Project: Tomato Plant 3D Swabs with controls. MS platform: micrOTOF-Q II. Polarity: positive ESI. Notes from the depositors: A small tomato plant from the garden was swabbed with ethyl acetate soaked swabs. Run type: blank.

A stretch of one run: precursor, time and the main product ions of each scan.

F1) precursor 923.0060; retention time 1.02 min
236.957=5
247.928=5
249.935=6
256.970=6
319.935=8
321.931=20
339.942=7
341.938=10
411.933=5
431.947=6
433.946=11
451.950=12
453.951=17
523.952=4
543.961=10
545.947=16
563.960=8
565.961=40
566.953=5
657.968=17
675.977=10
677.975=60
678.969=12
679.979=4
769.986=5
789.987=83
790.993=14
923.014=100

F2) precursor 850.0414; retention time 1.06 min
175.986=10
319.935=6
359.946=9
411.933=8
431.959=4
604.653=7
655.967=7
675.977=22
676.970=5
807.998=100
809.011=17
809.984=6

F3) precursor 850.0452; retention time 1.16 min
319.944=4
359.929=5
391.935=4
431.952=12
451.949=5
471.958=4
543.941=6
563.957=9
655.992=8
656.978=6
675.980=11
695.972=5
696.988=5
808.004=100
809.004=18
809.996=5

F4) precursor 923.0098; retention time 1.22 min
236.960=6
250.915=5
319.931=14
320.918=6
321.930=22
339.939=5
341.933=10
342.926=6
411.937=5
431.943=12
433.945=11
451.949=9
453.945=18
454.932=8
543.960=6
545.954=13
563.961=10
565.959=28
566.952=6
655.977=6
657.964=11
675.978=8
677.974=62
678.964=10
789.986=77
790.987=23
807.992=7
923.008=100

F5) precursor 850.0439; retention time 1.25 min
299.921=6
411.940=5
431.946=9
440.009=4
451.956=7
452.961=8
462.004=6
543.959=4
563.967=6
613.366=8
655.970=6
675.977=25
676.961=4
808.000=100
808.998=31

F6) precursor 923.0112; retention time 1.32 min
229.923=4
247.930=5
250.913=5
299.930=5
319.934=8
321.929=32
339.938=8
341.935=9
342.928=9
411.938=5
431.948=10
433.947=12
451.950=7
453.945=20
454.933=6
523.943=5
545.955=15
565.961=41
566.953=8
655.966=6
657.970=11
675.981=8
677.973=76
678.971=13
789.987=82
790.996=11
808.013=4
923.011=100

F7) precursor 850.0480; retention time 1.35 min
267.018=5
411.957=7
451.966=7
543.963=9
563.962=9
635.972=6
655.975=4
675.976=20
696.010=7
807.999=100
808.997=20

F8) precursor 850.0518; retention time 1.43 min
431.950=8
452.946=6
543.960=12
563.956=9
675.969=22
676.984=7
695.967=4
807.998=100
808.999=15
810.007=6

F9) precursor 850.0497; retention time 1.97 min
230.926=5
248.929=7
299.924=6
319.920=4
344.721=6
451.943=8
471.954=4
523.958=4
543.960=9
563.969=6
635.955=6
675.985=14
693.976=6
695.992=5
807.999=100
809.002=22

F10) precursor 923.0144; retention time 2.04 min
229.927=4
250.913=6
299.934=6
319.932=12
321.925=24
339.939=6
341.935=12
342.918=4
411.938=6
413.933=5
431.944=6
433.945=16
453.950=26
543.961=11
545.953=10
563.965=8
565.958=37
566.953=8
655.960=8
657.967=12
675.970=11
677.977=60
678.966=14
769.982=5
789.985=96
790.986=16
807.994=7
923.006=100

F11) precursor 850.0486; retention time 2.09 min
233.974=6
236.988=5
317.944=5
319.949=8
348.963=5
429.959=4
431.968=4
451.952=6
455.472=6
543.966=7
563.959=15
583.959=4
635.963=4
675.977=22
676.989=6
678.952=6
807.989=100
809.000=15

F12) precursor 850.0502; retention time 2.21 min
299.924=4
319.929=7
429.943=4
451.955=13
523.939=6
543.951=5
563.974=7
583.977=6
675.979=21
678.013=4
693.976=5
696.001=6
696.986=3
807.998=100
808.997=19
809.979=6

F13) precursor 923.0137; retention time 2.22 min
250.912=9
299.928=5
319.931=13
321.929=25
339.934=6
341.933=13
342.923=10
411.940=6
431.943=6
433.943=17
451.954=7
453.948=20
454.934=8
472.940=5
523.954=5
525.961=6
543.956=9
545.959=11
563.967=8
565.963=39
566.955=8
657.968=13
675.982=9
677.975=72
678.974=10
789.988=87
790.988=16
923.011=100

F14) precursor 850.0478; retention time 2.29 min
236.963=5
245.941=6
431.936=6
436.927=4
451.960=6
462.766=6
472.664=6
523.943=5
533.354=6
543.970=6
563.959=5
583.971=5
632.703=5
654.804=6
655.948=4
675.983=16
695.989=6
807.998=100
808.993=15
847.478=5

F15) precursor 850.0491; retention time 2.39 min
248.919=10
359.936=5
427.272=7
431.943=5
438.225=6
471.952=5
523.945=6
543.953=12
563.957=20
627.988=4
675.972=20
795.841=7
808.001=100
808.997=26

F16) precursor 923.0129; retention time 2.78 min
229.924=5
247.935=5
250.913=6
259.933=6
299.923=5
319.935=10
321.930=21
341.933=14
342.924=9
411.941=5
431.952=8
433.939=12
451.956=9
453.949=17
454.932=6
482.993=5
543.963=8
545.955=12
563.960=7
565.959=37
655.971=9
657.971=10
675.977=9
677.978=61
678.975=13
789.989=100
790.993=18
923.012=82

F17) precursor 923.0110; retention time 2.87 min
250.918=7
259.933=5
299.928=6
319.936=10
321.927=24
339.942=4
340.926=5
341.931=6
342.919=7
431.945=10
433.943=11
451.951=8
453.949=18
454.930=10
543.953=11
545.957=9
563.966=11
565.959=33
566.944=11
655.967=6
657.968=10
675.976=11
677.976=54
678.967=15
789.987=84
790.991=13
791.989=4
923.008=100

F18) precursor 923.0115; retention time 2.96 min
175.985=4
229.923=6
247.932=9
250.913=7
319.934=10
321.931=25
339.938=6
341.937=7
413.945=4
431.939=6
433.943=11
451.949=8
453.949=16
454.943=5
523.953=5
543.952=7
545.943=8
563.965=10
565.960=32
566.952=10
655.973=8
657.968=14
677.980=60
678.975=16
769.974=5
789.986=81
790.988=13
923.013=100

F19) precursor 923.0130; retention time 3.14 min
238.956=6
250.912=9
259.942=5
319.929=20
320.913=8
321.930=26
339.940=9
341.938=8
342.919=5
411.946=5
433.941=16
451.959=5
453.946=22
543.949=9
545.952=16
563.966=9
565.962=29
566.949=8
655.975=7
657.967=17
675.974=7
677.973=70
678.965=17
769.987=5
789.986=100
790.986=20
807.991=7
923.007=100

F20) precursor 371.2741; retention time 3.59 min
254.289=6
256.311=12
368.427=100
369.280=4
369.426=33

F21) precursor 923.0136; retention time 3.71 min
250.914=14
299.930=7
319.938=8
321.929=21
339.941=7
340.919=6
341.936=7
342.920=5
431.940=8
433.942=9
451.951=9
453.945=29
454.933=8
523.955=7
543.959=6
545.957=10
563.962=12
565.959=39
566.956=7
655.974=7
657.970=11
675.986=5
677.973=61
678.969=15
769.982=7
789.995=95
790.995=18
923.012=100

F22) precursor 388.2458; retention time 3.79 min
112.045=6
134.097=3
148.117=4
167.107=3
194.114=6
212.123=5
276.121=27
312.853=5
328.232=8
385.283=4
386.297=5
388.247=100

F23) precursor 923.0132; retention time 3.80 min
238.952=5
250.914=7
299.929=8
319.932=11
321.931=23
339.942=9
341.935=15
411.934=8
433.941=14
451.945=6
453.948=16
454.938=10
474.932=5
523.949=5
543.958=7
545.961=15
563.961=9
565.960=34
566.952=6
655.974=5
657.966=9
675.981=9
677.977=51
678.976=12
769.974=5
789.986=73
790.991=12
923.017=100

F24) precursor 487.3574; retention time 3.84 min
460.308=4
487.361=100

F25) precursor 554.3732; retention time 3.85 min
302.211=9
305.712=5
385.167=3
422.801=3
473.539=4
510.494=4
537.324=5
551.400=4
554.372=100

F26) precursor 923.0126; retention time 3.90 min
229.927=8
238.955=8
247.930=8
250.913=5
319.936=14
321.931=27
341.934=15
342.927=9
431.941=10
433.941=20
451.965=9
452.928=7
453.952=27
454.936=9
543.962=9
545.952=18
563.967=6
565.960=33
566.956=6
655.989=7
657.968=18
658.971=8
675.977=7
677.976=66
678.968=15
789.987=100
790.998=17
923.011=98

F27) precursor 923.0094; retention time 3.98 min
247.934=8
250.913=10
319.931=10
321.931=21
339.946=8
341.930=8
411.937=6
431.941=7
433.942=11
451.956=7
453.948=15
454.937=9
473.960=5
474.930=5
543.955=8
545.951=9
563.965=8
565.960=26
566.952=10
655.966=7
657.975=10
675.985=10
677.973=57
678.977=9
789.990=100
790.990=14
808.006=7
923.013=87

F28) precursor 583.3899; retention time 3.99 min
336.169=2
580.336=1
583.392=100

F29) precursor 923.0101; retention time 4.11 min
229.925=9
247.927=11
250.913=11
267.998=7
277.933=7
319.932=18
320.925=7
321.930=28
339.940=8
342.915=11
411.934=8
431.933=9
433.942=24
453.948=23
523.952=8
543.957=8
545.950=14
563.971=7
565.963=60
566.958=9
655.968=8
657.977=14
675.971=15
677.977=59
678.960=10
789.990=77
790.988=17
923.011=100

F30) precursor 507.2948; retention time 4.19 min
197.081=15
312.820=5
335.135=6
391.201=9
392.198=13
421.247=9
444.311=16
445.314=12
447.270=7
448.289=9
503.383=6
504.328=100
505.328=43
507.296=43

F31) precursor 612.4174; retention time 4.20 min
248.728=5
422.247=4
500.755=5
610.914=4
612.412=100

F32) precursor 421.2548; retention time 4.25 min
135.039=6
153.054=9
171.065=27
189.083=6
227.134=6
249.111=8
306.161=7
309.135=10
310.137=2
361.238=13
362.238=4
411.259=4
418.292=12
419.297=8
421.252=100

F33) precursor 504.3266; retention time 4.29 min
190.126=6
209.125=2
218.111=2
234.110=5
236.131=7
254.132=4
255.145=2
305.171=10
332.183=13
333.195=4
388.252=3
390.191=3
392.205=16
393.205=3
442.302=4
443.299=4
444.309=28
445.320=4
446.316=3
447.258=7
502.307=19
504.328=100

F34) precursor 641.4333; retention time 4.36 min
634.869=2
638.411=2
641.437=100

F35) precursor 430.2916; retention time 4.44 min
318.166=23
319.172=4
349.984=2
427.325=1
430.289=100

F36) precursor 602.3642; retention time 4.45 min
139.122=5
173.063=6
177.061=5
228.142=6
246.151=11
247.147=6
256.132=9
257.136=5
274.153=14
292.154=18
292.265=5
293.154=4
310.156=3
314.093=4
318.170=4
370.201=13
371.203=8
374.143=5
409.305=3
430.223=12
431.214=6
482.319=17
483.322=4
490.229=12
516.323=5
542.343=32
543.345=12
602.363=100

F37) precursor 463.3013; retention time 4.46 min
334.183=3
351.182=12
352.189=5
463.299=100

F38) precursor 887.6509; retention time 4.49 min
445.285=4
533.271=4
551.271=14
552.265=5
589.334=7
645.381=8
663.405=23
664.398=7
775.525=23
776.525=17
777.549=11
797.049=7
887.657=100

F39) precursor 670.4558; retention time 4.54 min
361.202=1
421.262=1
505.338=1
608.418=2
668.647=1
670.455=100

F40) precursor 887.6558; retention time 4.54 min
334.933=5
478.200=7
533.258=7
534.280=4
551.282=10
552.274=13
589.328=5
645.381=7
663.408=22
664.402=16
775.536=26
776.534=16
777.536=4
828.491=5
887.659=100

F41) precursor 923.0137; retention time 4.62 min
256.971=4
268.925=4
317.939=5
319.928=9
321.929=24
339.937=13
341.947=5
342.927=6
391.938=7
431.944=8
433.947=15
453.945=15
454.933=8
523.953=4
543.958=11
545.963=6
563.967=5
565.966=34
566.954=7
655.970=6
657.972=7
675.985=8
677.978=60
678.974=16
789.989=76
790.990=11
808.008=5
923.019=100

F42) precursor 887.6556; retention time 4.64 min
477.199=3
533.258=13
534.267=5
551.284=12
589.320=3
645.368=3
646.388=4
663.408=29
664.405=15
665.417=3
720.487=3
775.528=25
776.533=20
777.536=7
887.658=100

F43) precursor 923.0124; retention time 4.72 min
229.918=9
236.958=5
246.926=5
247.935=12
250.915=10
319.933=15
321.933=16
339.938=15
341.930=5
342.924=7
411.942=5
431.940=9
433.939=15
451.957=9
453.947=19
454.944=8
545.959=10
565.963=28
566.960=9
655.970=5
657.964=18
677.972=67
678.983=5
789.987=100
790.994=14
791.990=6
808.005=6
923.013=97

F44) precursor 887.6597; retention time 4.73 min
421.139=8
439.153=3
477.208=6
533.271=3
534.284=5
551.283=11
552.277=6
553.232=6
580.814=5
645.388=10
663.409=31
664.422=13
701.461=5
775.531=32
776.530=18
777.528=7
831.595=3
843.953=5
887.655=100

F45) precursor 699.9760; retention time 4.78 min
298.179=2
505.322=2
617.715=3
698.462=4
699.978=100

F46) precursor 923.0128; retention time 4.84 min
229.921=8
247.926=14
248.916=9
250.912=10
299.928=20
319.935=12
321.930=30
339.941=10
341.929=26
342.923=11
431.952=8
433.937=19
451.954=8
453.957=9
454.934=8
523.949=7
543.958=14
545.948=17
563.962=13
565.957=54
566.960=10
657.965=26
675.969=11
677.976=84
678.976=10
789.985=90
790.988=22
923.013=100

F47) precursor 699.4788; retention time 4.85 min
262.166=7
322.865=8
530.269=7
625.822=9
630.477=5
695.962=6
699.475=100

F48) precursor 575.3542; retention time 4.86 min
158.964=8
212.126=13
251.099=13
269.102=6
291.088=7
351.122=9
367.185=7
403.203=17
404.212=14
461.285=10
462.288=18
463.232=23
465.241=5
515.338=16
516.320=9
572.383=13
573.420=33
575.354=100

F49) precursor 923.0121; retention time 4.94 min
229.927=7
248.920=8
250.907=8
317.945=9
319.932=7
321.931=30
322.931=8
341.936=21
342.918=12
411.940=10
431.945=13
433.945=22
434.933=7
453.946=23
454.941=9
543.952=7
544.961=7
545.959=12
565.956=43
566.956=18
635.953=7
657.971=18
675.975=17
677.979=77
678.968=15
789.991=84
790.987=16
923.012=100

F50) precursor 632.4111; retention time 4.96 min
133.099=10
177.093=10
216.140=8
244.132=9
251.085=10
262.140=10
266.141=10
288.117=11
290.144=19
293.174=33
305.143=9
308.152=13
333.135=6
336.230=8
377.200=6
460.257=29
463.227=7
516.319=12
517.347=9
519.291=8
520.281=22
572.386=60
573.393=19
574.399=9
575.353=11
576.371=12
630.391=14
632.413=100

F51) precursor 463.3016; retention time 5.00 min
277.109=1
295.113=1
351.179=17
352.178=5
379.315=1
405.052=1
407.244=2
423.271=1
460.332=1
463.302=100
